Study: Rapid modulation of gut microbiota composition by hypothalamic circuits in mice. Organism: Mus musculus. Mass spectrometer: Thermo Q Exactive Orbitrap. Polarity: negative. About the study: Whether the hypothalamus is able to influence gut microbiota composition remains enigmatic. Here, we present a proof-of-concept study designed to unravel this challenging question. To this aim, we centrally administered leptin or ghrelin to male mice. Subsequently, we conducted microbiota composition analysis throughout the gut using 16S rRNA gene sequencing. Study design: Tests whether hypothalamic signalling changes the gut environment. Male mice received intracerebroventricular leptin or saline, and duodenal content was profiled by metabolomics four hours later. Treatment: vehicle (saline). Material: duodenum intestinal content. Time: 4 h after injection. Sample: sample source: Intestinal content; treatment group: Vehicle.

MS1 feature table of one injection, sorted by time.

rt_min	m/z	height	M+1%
6.73	151.027	4.5e5	-
6.79	80.966	2.2e5	-
6.95	861.553	6.8e5	-
6.95	271.127	1.3e5	-
7.01	514.222	6.6e5	-
7.01	498.250	1.3e5	-
7.01	129.076	8.3e4	-
7.06	128.825	6.5e5	-
7.06	91.991	4.1e5	-
7.06	514.603	3.8e5	-
7.06	79.956	1.1e5	-
7.06	129.073	8.1e4	-
7.11	514.347	8.1e5	-
7.11	513.976	4.2e5	-
7.11	723.481	3.0e5	71
7.11	514.381	2.8e5	-
7.11	514.586	2.1e5	-
7.11	496.271	2.1e5	-
7.17	531.282	6.6e5	-
7.17	706.314	6.2e5	35
7.22	111.010	8.1e5	-
7.22	194.998	5.3e5	-
7.22	134.866	4.1e5	-
7.22	338.973	1.6e5	-
7.22	191.003	8.2e4	-
7.22	79.957	6.5e4	-
7.28	221.031	8.3e5	-
7.28	68.996	6.5e5	-
7.28	132.993	5.7e5	-
7.28	182.983	3.2e5	-
7.28	166.995	2.6e5	-
7.28	182.997	1.9e5	-
7.28	835.532	1.5e5	-
7.28	124.956	1.4e5	-
7.28	409.236	1.1e5	-
7.28	144.993	9.3e4	-
7.28	84.991	6.5e4	-
7.33	358.045	6.3e5	-
7.33	149.046	4.3e5	-
7.33	187.039	3.4e5	-
